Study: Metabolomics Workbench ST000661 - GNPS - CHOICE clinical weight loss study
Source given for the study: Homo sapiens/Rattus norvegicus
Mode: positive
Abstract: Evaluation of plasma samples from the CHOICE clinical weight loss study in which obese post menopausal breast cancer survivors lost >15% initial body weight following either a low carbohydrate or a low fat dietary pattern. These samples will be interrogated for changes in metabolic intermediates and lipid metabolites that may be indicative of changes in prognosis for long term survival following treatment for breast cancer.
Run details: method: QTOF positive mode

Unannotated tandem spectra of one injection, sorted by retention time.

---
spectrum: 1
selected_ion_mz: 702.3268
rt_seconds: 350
mz: [184.073,281.055,355.071,667.190]
intensity: [100,43,29,27]

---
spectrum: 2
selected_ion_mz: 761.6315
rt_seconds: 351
mz: [184.073,703.575]
intensity: [28,100]

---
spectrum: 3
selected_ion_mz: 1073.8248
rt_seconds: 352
mz: [184.074,502.498,722.558,1013.512,1073.835]
intensity: [11,3,15,1,100]

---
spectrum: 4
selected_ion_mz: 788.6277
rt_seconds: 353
mz: [184.073,647.507,770.626,788.632]
intensity: [22,11,1,100]

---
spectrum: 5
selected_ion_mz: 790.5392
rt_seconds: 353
mz: [146.980,184.073,185.079,361.273,585.481,605.554,607.471,649.513,731.465,790.540]
intensity: [1,8,1,1,1,1,12,4,11,100]

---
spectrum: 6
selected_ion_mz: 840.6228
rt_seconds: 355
mz: [184.073,782.572,840.622]
intensity: [15,100,39]

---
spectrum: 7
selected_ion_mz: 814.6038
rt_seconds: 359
mz: [184.073,629.549,631.522,673.523,756.557]
intensity: [59,8,4,34,100]

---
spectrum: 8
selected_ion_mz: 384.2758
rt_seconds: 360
mz: [59.052,86.102,118.922,138.141,162.947,166.072,222.023,262.255,264.272,324.001,375.268,376.338,384.274]
intensity: [2,1,5,2,33,1,4,11,7,4,24,2,100]

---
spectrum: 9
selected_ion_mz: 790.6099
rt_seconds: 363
mz: [184.073,369.352,605.554,649.523,731.462,732.561]
intensity: [28,7,5,11,4,100]

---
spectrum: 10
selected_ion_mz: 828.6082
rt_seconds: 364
mz: [146.981,623.503,645.487,769.479,806.571,825.924]
intensity: [4,11,89,100,5,5]

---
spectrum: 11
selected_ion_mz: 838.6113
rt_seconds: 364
mz: [184.073,185.075,478.322,502.333,550.326,551.347,653.557,780.552,820.594,832.562]
intensity: [68,11,10,15,14,8,33,100,5,5]

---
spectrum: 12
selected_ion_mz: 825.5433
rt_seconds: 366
mz: [478.332,514.301,550.256,550.330,623.508,640.262,661.426,697.426,712.266,740.563,785.442,822.911,822.977,825.548]
intensity: [13,2,1,14,7,1,2,6,2,1,2,1,1,100]

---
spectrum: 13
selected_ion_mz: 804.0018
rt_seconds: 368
mz: [86.098,184.075,198.090,621.482,621.493,743.633,745.492,782.556,782.581,783.568,784.574,784.596,801.120]
intensity: [14,100,9,16,7,7,17,16,56,72,25,6,7]

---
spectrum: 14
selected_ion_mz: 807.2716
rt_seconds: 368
mz: [125.000,184.074,185.077]
intensity: [5,100,8]

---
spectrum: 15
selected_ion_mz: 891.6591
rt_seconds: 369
mz: [86.098,184.077,794.552,820.590,820.612,833.582,891.650]
intensity: [6,4,5,9,5,63,100]

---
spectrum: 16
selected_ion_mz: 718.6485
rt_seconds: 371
mz: [184.074,185.077]
intensity: [100,18]

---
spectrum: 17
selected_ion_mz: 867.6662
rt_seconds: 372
mz: [86.098,125.001,166.062,184.074,198.093,478.329,758.574,784.576,796.596,867.663]
intensity: [6,10,2,47,2,6,23,3,3,100]

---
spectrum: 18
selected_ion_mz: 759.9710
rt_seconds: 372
mz: [125.000,184.074,185.076]
intensity: [6,100,21]

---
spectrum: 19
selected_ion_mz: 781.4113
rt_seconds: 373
mz: [125.000,146.981,184.074,185.077,576.495,597.486,598.490,721.481,722.485,758.570,759.559,759.593,761.589]
intensity: [9,4,100,16,11,10,47,9,47,4,6,4,6]

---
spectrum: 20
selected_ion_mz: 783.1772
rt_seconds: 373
mz: [125.000,184.074]
intensity: [5,100]

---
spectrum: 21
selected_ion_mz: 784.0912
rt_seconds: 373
mz: [125.000,184.074,185.077]
intensity: [5,100,16]

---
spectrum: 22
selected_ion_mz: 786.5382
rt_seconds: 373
mz: [184.073,185.077,186.079,187.081,784.073]
intensity: [100,45,46,6,5]

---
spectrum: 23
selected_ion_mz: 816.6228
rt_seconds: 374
mz: [184.074,758.570,816.616]
intensity: [20,100,14]

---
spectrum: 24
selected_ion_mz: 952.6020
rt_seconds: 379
mz: [184.073,758.571,952.601]
intensity: [10,100,24]

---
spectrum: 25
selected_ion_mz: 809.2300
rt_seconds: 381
mz: [125.000,184.074,806.019]
intensity: [6,100,5]

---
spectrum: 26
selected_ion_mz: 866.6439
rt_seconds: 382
mz: [184.073,808.588,866.642]
intensity: [14,100,15]

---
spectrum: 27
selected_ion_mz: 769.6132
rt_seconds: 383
mz: [184.073,579.536,580.540,752.560]
intensity: [12,13,100,5]

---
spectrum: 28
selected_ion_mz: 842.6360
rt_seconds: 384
mz: [184.073,659.505,783.499,784.587,842.629]
intensity: [14,7,10,100,26]

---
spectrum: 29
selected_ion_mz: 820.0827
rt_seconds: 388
mz: [184.074,185.076,478.323,552.334,552.354,625.521,636.499,647.500,771.487,797.596,808.585,809.590,809.620,820.077]
intensity: [100,17,23,8,13,8,10,19,16,30,38,39,8,69]

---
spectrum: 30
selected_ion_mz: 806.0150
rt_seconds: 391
mz: [125.001,184.074,185.084,622.490,746.478,746.504,756.557,797.592,797.628]
intensity: [4,100,15,18,21,7,10,39,7]

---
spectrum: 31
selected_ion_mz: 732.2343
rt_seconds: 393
mz: [124.997,184.074]
intensity: [4,100]

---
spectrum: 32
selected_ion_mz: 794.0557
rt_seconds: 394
mz: [184.074,185.077,734.570,735.572,794.052]
intensity: [100,12,4,58,4]

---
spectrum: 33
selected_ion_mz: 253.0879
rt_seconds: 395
mz: [59.063,116.969,134.980,195.036]
intensity: [40,77,7,100]

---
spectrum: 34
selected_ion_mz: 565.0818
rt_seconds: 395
mz: [195.036,268.950,310.996,329.009,353.044,371.055,565.081]
intensity: [26,8,6,11,7,100,11]

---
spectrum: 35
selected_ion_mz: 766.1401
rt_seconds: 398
mz: [125.000,184.074,184.963,185.073,478.330,496.344,504.346,579.536,580.541,581.539,625.521,760.585]
intensity: [22,100,4,4,5,12,7,7,53,4,26,71]

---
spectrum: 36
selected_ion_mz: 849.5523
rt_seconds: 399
mz: [162.953,184.074,198.094,198.100,666.492,783.583,790.482]
intensity: [7,100,24,7,7,58,36]

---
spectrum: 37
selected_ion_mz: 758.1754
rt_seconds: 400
mz: [124.999,184.073]
intensity: [5,100]

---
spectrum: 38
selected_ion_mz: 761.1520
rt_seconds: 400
mz: [125.001,184.074]
intensity: [5,100]

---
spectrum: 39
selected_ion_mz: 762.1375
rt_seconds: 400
mz: [125.000,184.074,185.077]
intensity: [5,100,17]

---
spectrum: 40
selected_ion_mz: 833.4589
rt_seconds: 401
mz: [184.074,650.506,650.534,808.573,810.603]
intensity: [100,4,6,5,10]

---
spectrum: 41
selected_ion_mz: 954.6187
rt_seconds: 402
mz: [125.000,184.074,524.371,760.586,834.601,954.618]
intensity: [7,35,6,100,59,14]

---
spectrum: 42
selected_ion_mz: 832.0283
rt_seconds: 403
mz: [184.073,794.600,810.607,811.614,812.602]
intensity: [100,12,29,22,9]

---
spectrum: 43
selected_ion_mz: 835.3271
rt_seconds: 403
mz: [125.000,184.074,185.077]
intensity: [5,100,8]

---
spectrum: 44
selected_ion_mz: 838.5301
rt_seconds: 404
mz: [184.073,185.077,186.078,187.080,835.968]
intensity: [100,38,33,7,6]

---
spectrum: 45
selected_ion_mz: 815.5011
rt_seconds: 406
mz: [184.074,185.077,186.077,187.082,813.009,813.049,815.507]
intensity: [100,54,54,14,6,15,7]

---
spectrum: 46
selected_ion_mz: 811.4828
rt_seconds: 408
mz: [125.000,184.074,185.076,809.034]
intensity: [7,100,23,10]

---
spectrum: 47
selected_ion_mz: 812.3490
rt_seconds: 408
mz: [125.000,184.074,185.077]
intensity: [6,100,17]

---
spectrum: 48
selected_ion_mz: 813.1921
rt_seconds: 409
mz: [125.000,184.073,185.076,186.077]
intensity: [6,100,27,11]

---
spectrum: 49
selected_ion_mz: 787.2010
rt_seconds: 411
mz: [125.000,184.074]
intensity: [6,100]

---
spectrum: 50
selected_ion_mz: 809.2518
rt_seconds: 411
mz: [184.074,185.078,615.172,625.514,749.515]
intensity: [100,5,6,18,17]

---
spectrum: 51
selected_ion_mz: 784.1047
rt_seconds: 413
mz: [184.073,185.080]
intensity: [100,10]

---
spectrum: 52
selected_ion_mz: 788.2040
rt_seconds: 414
mz: [125.001,184.074,185.077]
intensity: [5,100,17]

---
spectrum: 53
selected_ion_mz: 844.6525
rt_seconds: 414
mz: [184.073,786.604,844.653]
intensity: [17,100,22]

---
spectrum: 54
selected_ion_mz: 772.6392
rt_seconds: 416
mz: [184.073,185.076,603.537,628.542,629.541,630.541,631.555,729.483,772.640]
intensity: [35,4,7,2,5,3,14,3,100]

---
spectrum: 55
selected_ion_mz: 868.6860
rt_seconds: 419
mz: [184.074,810.604]
intensity: [14,100]

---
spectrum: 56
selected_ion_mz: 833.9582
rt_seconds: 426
mz: [124.999,166.070,184.074,492.343,510.356,579.527,649.514,650.527,762.598,762.662,774.497,774.518]
intensity: [13,5,100,11,11,6,6,26,54,9,9,26]

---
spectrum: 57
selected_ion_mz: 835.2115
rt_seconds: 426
mz: [184.073,775.544,833.588]
intensity: [100,28,23]

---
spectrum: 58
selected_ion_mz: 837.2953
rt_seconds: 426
mz: [125.001,184.073,833.963]
intensity: [5,100,5]

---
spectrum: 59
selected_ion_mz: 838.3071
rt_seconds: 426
mz: [125.001,184.073,185.076]
intensity: [5,100,20]

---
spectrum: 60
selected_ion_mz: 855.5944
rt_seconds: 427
mz: [184.072,369.210,506.296,506.368,552.347,653.558,828.595,855.598]
intensity: [3,1,2,20,26,3,6,100]

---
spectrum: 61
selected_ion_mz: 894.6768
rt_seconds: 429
mz: [184.073,836.621,894.670]
intensity: [11,100,14]

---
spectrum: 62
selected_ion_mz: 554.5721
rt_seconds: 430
mz: [264.269,265.273,266.276,283.282,518.520,534.526,536.533]
intensity: [21,38,21,7,11,5,100]

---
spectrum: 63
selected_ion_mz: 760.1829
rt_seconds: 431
mz: [147.118,184.073,189.164,201.165,203.185,245.227,337.273,344.199,361.268,361.283]
intensity: [5,100,5,5,5,4,67,5,5,10]

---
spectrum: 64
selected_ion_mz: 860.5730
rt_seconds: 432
mz: [146.982,655.565,677.550,801.544,857.882]
intensity: [6,10,93,100,6]

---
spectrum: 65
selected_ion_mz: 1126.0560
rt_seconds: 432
mz: [146.983,574.516,655.567,677.549,677.585,801.542,805.574,860.594,860.619,860.663]
intensity: [8,38,7,100,8,62,4,19,21,4]

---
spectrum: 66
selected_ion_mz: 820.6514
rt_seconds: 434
mz: [184.074,679.563,760.507,762.606]
intensity: [48,8,8,100]

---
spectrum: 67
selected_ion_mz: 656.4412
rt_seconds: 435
mz: [149.130,163.144,179.180,309.049,337.272,590.218,591.380,599.506,621.415]
intensity: [12,4,8,21,100,8,46,11,4]

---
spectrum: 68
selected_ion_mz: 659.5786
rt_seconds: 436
mz: [203.179,269.226,270.228,287.237,288.240,337.275,338.277,339.291,340.293,361.274,362.277,550.465,624.509,642.518]
intensity: [6,11,7,16,11,100,92,9,11,12,16,6,100,99]

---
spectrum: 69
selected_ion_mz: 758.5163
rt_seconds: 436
mz: [184.074,445.206,715.457,758.518]
intensity: [88,10,13,100]

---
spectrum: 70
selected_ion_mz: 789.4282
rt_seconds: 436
mz: [184.074,185.076,787.137]
intensity: [100,13,5]

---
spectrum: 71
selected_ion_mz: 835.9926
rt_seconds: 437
mz: [124.999,146.982,166.063,184.073,185.077,628.531,650.591,651.585,652.589,775.579,776.586,811.598,811.666]
intensity: [7,5,4,100,6,4,5,11,53,19,81,10,15]

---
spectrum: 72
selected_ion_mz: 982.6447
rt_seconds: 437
mz: [184.074,788.618,838.633,982.643]
intensity: [22,100,12,20]

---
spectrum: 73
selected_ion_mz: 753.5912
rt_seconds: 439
mz: [203.180,294.316,295.318,307.298,361.274,362.278,392.293,393.296,485.290,611.542,612.546,735.556,751.171]
intensity: [7,6,5,4,93,100,60,50,6,4,49,8,6]

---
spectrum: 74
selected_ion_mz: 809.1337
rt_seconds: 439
mz: [146.980,184.073,506.361,571.178,615.186,624.580,625.562,625.588,627.539,748.568,748.579,749.569,784.570,784.601]
intensity: [20,100,22,29,36,51,38,15,17,17,16,63,13,22]

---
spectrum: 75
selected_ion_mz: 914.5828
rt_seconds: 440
mz: [116.970,184.073,195.036,579.536,720.560,850.631,850.648,914.588]
intensity: [4,13,19,64,46,4,4,100]

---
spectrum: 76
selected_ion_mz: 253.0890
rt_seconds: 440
mz: [59.064,116.968,134.979,195.037,253.089]
intensity: [44,87,7,100,7]

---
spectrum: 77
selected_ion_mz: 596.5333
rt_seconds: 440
mz: [161.128,245.222,263.237,281.044,299.259,311.256,313.270,337.275,339.288,369.350,519.133,561.490,579.489,596.525]
intensity: [6,4,4,5,43,6,11,43,13,22,10,100,24,40]

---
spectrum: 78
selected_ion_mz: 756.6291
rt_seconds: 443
mz: [184.074,264.269,264.292,546.570,558.561,576.573,614.555,615.566,738.629,756.627]
intensity: [5,29,5,5,7,40,4,52,100,66]

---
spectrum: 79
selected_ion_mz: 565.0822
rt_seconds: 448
mz: [195.036,310.996,329.007,371.055,565.085]
intensity: [25,5,13,100,10]

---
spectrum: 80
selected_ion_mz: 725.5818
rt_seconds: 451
mz: [59.064,59.073,195.035,311.280,361.276,640.504,665.459,666.486,725.576]
intensity: [8,5,1,1,1,16,9,11,100]

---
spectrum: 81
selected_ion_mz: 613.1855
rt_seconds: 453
mz: [281.057,313.279,337.268,339.274,355.081,356.065,356.076,357.076,358.077,448.993,509.001,575.517,580.114,613.182]
intensity: [5,18,13,5,9,5,8,16,17,10,7,7,9,100]

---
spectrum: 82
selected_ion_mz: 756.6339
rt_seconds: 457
mz: [59.067,85.108,146.981,184.073,227.133,358.174,388.218,483.362,551.492,573.483,615.567,615.594,715.457,721.592]
intensity: [7,13,17,57,27,47,54,100,80,11,45,56,24,73]

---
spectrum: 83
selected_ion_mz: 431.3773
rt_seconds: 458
mz: [116.969,134.982,165.087,166.094,167.099,195.035,237.084,237.104,361.318,431.379]
intensity: [35,6,9,9,6,91,100,10,4,79]

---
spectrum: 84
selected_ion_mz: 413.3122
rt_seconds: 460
mz: [118.921,148.889,162.948,217.016,222.033,232.983,264.265,293.004,395.041,404.305,413.312]
intensity: [7,13,42,12,8,100,51,96,5,19,76]

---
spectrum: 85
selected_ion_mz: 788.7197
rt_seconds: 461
mz: [184.074,185.077,770.663,786.172]
intensity: [100,22,7,6]

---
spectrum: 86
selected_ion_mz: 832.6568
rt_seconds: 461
mz: [184.071,346.016,517.853,612.607,627.532,630.618,649.521,773.507,773.583,774.636,792.553,803.122,803.162,832.661]
intensity: [2,1,2,4,2,7,11,8,2,4,1,7,2,100]

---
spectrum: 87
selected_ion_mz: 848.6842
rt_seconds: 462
mz: [184.073,652.601,776.598,790.634]
intensity: [18,7,4,100]

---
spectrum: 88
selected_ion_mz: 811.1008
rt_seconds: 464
mz: [184.073,616.182,617.181,627.596,751.584,751.617,790.628]
intensity: [64,19,100,41,57,5,11]

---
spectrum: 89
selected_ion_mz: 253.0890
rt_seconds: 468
mz: [59.064,116.968,134.978,195.036,253.088]
intensity: [44,72,7,100,11]

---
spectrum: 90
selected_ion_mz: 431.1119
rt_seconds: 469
mz: [116.968,195.036,237.083,431.111]
intensity: [21,61,100,7]

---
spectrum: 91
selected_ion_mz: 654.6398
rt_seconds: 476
mz: [59.063,60.065,60.085,264.281,282.271,327.295,328.293,453.419,577.520,636.634,637.302,654.634]
intensity: [21,5,16,3,8,3,9,6,7,52,29,100]
